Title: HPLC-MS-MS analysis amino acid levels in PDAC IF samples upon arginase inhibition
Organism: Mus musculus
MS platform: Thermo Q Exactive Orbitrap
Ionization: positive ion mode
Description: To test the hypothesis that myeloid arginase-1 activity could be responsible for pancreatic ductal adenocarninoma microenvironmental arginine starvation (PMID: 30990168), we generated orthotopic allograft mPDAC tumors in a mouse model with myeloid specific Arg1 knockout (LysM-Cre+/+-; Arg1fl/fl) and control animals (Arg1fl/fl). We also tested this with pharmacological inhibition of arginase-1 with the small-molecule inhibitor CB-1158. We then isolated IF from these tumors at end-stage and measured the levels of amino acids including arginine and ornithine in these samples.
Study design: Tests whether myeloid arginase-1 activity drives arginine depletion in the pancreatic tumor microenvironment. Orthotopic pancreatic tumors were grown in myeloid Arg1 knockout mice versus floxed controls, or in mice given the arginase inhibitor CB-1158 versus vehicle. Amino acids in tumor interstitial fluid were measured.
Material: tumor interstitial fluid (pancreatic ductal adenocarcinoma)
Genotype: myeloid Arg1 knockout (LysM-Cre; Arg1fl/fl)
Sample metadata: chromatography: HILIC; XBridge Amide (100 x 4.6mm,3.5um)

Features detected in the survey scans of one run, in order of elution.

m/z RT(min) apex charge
106.9505 9.56 2.4e5 -
482.9049 9.56 2.0e5 -
196.8777 9.56 1.9e5 -
450.9364 9.56 1.8e5 -
466.9307 9.56 1.8e5 -
75.0570 9.56 1.6e5 -
288.9285 9.56 1.6e5 -
422.9410 9.56 1.3e5 -
75.2352 9.56 1.3e5 -
412.9591 9.56 1.2e5 -
152.9747 9.56 1.1e5 -
428.9332 9.56 9.5e4 -
104.9778 9.56 8.9e4 -
242.9041 9.56 7.7e4 -
61.9526 9.56 6.2e4 -
298.8705 9.56 5.7e4 -
488.9129 9.58 4.0e5 -
86.9086 9.58 2.4e5 -
178.9248 9.58 1.9e5 -
163.9906 9.58 1.6e5 -
396.9850 9.58 1.5e5 -
360.9014 9.58 1.4e5 -
80.9537 9.58 1.3e5 -
194.9664 9.58 6.7e4 -
286.9522 9.61 4.5e5 -
360.9574 9.61 1.8e5 -
192.0395 9.61 1.3e5 -
386.9450 9.61 1.1e5 -
226.9300 9.61 8.2e4 -
225.0256 9.61 7.5e4 -
163.1328 9.61 6.8e4 -
352.9593 9.63 4.8e5 -
314.9825 9.63 4.2e5 -
342.9301 9.63 3.9e5 -
188.9533 9.63 3.7e5 -
424.9334 9.63 3.4e5 -
232.9796 9.63 3.2e5 -
146.9254 9.63 3.0e5 -
265.1116 9.63 2.8e5 -
122.9703 9.63 2.4e5 -
440.9069 9.63 2.1e5 -
71.2418 9.63 2.1e5 -
426.9303 9.63 1.5e5 -
148.0844 9.63 1.3e5 -
406.9669 9.63 1.2e5 -
243.9954 9.63 1.1e5 -
91.7424 9.63 8.4e4 -
488.9703 9.63 6.1e4 -
472.9390 9.65 5.6e5 -
434.9620 9.65 3.2e5 -
450.9571 9.65 2.8e5 -
202.9564 9.65 2.4e5 -
202.9846 9.65 1.5e5 -
132.0031 9.65 1.4e5 -
202.9357 9.65 1.2e5 -
262.9250 9.68 3.2e5 -
186.9670 9.68 3.2e5 -
186.9766 9.68 1.8e5 -
187.0775 9.68 1.2e5 -
426.9123 9.68 1.0e5 -
366.9937 9.70 2.0e5 -
149.0184 9.70 1.7e5 -
266.9231 9.70 1.5e5 -
105.0211 9.70 1.4e5 -
269.0522 9.70 1.4e5 -
391.9393 9.70 1.2e5 -
104.9220 9.70 9.1e4 -
190.0024 9.70 8.4e4 -
392.9336 9.70 8.2e4 -
203.0032 9.70 8.2e4 -
180.9218 9.70 7.6e4 -
105.0125 9.70 7.4e4 -
146.0247 9.72 2.7e5 -
120.0032 9.72 2.2e5 -
105.0456 9.72 1.9e5 -
166.0167 9.72 1.6e5 -
472.9963 9.72 1.5e5 -
176.0292 9.72 1.4e5 -
104.9974 9.75 5.7e5 -
187.0066 9.75 5.4e5 -
269.0176 9.75 4.6e5 -
105.0052 9.75 3.5e5 -
187.0256 9.75 2.8e5 -
120.9712 9.75 2.7e5 -
146.0124 9.75 2.4e5 -
269.0485 9.75 2.2e5 -
463.0144 9.75 2.0e5 -
105.0029 9.75 1.6e5 -
105.0270 9.75 1.4e5 -
285.0255 9.75 8.7e4 -
217.0055 9.77 6.5e5 -
134.0187 9.77 4.0e5 -
67.2484 9.77 3.7e5 -
206.0396 9.77 1.8e5 -
344.9275 9.77 1.7e5 -
160.0343 9.77 1.6e5 -
147.0157 9.77 1.5e5 -
164.0292 9.77 1.5e5 -
87.7489 9.77 1.4e5 -
123.0027 9.77 1.4e5 -
492.9591 9.77 1.3e5 -
298.0243 9.77 1.2e5 -
244.0524 9.77 1.0e5 -
202.0062 9.77 7.5e4 -
83.0213 9.77 6.5e4 -
490.9621 9.79 3.8e5 -
106.0392 9.79 1.8e5 -
162.0499 9.79 1.6e5 -
82.9448 9.82 3.5e5 -
381.0114 9.82 2.6e5 -
410.9558 9.82 2.2e5 -
108.2496 9.82 1.1e5 -
238.9664 9.82 9.0e4 -
200.9747 9.82 8.1e4 -
146.0140 9.84 2.5e5 -
78.0314 9.84 1.7e5 -
136.0061 9.84 1.2e5 -
92.1101 9.84 8.0e4 -
105.0045 9.86 3.4e5 -
104.9632 9.86 1.2e5 -
64.0099 9.86 1.2e5 -
80.0494 9.86 6.2e4 -
176.0657 9.89 2.3e5 -
216.9844 9.89 1.5e5 -
284.9932 9.89 1.5e5 -
436.0115 9.89 1.3e5 -
119.0578 9.89 7.5e4 -
105.0655 9.89 6.7e4 -
350.9782 9.91 4.6e5 -
146.0129 9.91 2.5e5 -
268.9744 9.91 2.5e5 -
328.9529 9.91 2.2e5 -
148.0229 9.91 1.8e5 -
229.1407 9.91 1.8e5 -
105.0385 9.91 1.7e5 -
120.9615 9.91 1.5e5 -
216.0220 9.91 1.2e5 -
245.9573 9.91 1.0e5 -
163.9906 9.91 7.1e4 -
77.0912 9.91 4.8e4 -
408.9592 9.93 5.8e5 1
418.9883 9.93 5.5e5 -
65.0129 9.93 2.2e5 -
187.0111 9.93 1.7e5 -
136.0481 9.93 1.4e5 -
271.9728 9.93 7.8e4 -
246.9507 9.96 6.2e5 -
350.9827 9.96 3.5e5 -
268.9511 9.96 2.4e5 -
272.0061 9.96 1.7e5 -
344.9096 9.96 1.6e5 -
186.9270 9.96 1.4e5 -
75.0570 9.96 1.4e5 -
284.0093 9.96 1.1e5 -
183.0828 9.96 1.1e5 -
327.9594 9.96 8.1e4 -
104.4930 9.96 6.1e4 -
433.0281 9.98 2.7e5 -
306.9534 9.98 2.1e5 -
268.9700 9.98 1.8e5 -
187.0644 9.98 1.3e5 -
469.3277 9.98 6.4e4 -
186.9580 9.98 6.2e4 -
228.1956 9.98 6.0e4 -
62.4863 9.98 5.9e4 -
249.0453 10.00 5.2e4 -
349.9960 10.03 1.8e5 -
187.0146 10.03 1.4e5 -
469.9543 10.03 1.2e5 -
97.0759 10.03 5.8e4 -
137.0709 10.03 3.7e4 -
164.9479 10.05 2.1e5 -
228.9831 10.05 2.0e5 -
485.9855 10.05 1.8e5 2
290.9777 10.05 6.0e4 -
410.9388 10.07 2.9e5 -
492.9412 10.07 2.7e5 -
202.9605 10.07 1.9e5 -
186.9813 10.10 3.4e5 -
305.9489 10.10 2.4e5 -
426.9124 10.10 8.1e4 -
106.9505 10.10 6.8e4 -
134.0812 10.10 6.3e4 -
162.9507 10.12 5.9e5 -
453.9807 10.12 5.7e5 -
328.9353 10.12 4.9e5 -
267.9930 10.12 3.7e5 -
387.9514 10.12 1.7e5 -
294.9634 10.12 1.2e5 -
189.9696 10.12 9.2e4 -
245.1150 10.12 7.7e4 -
110.0601 10.12 7.5e4 -
271.9808 10.14 7.2e4 -
278.9440 10.14 6.7e4 -
190.0023 10.14 6.0e4 -
104.9986 10.17 3.8e5 -
497.9666 10.17 1.1e5 -
212.9720 10.17 8.3e4 -
246.9329 10.19 5.8e5 -
144.9847 10.19 2.5e5 -
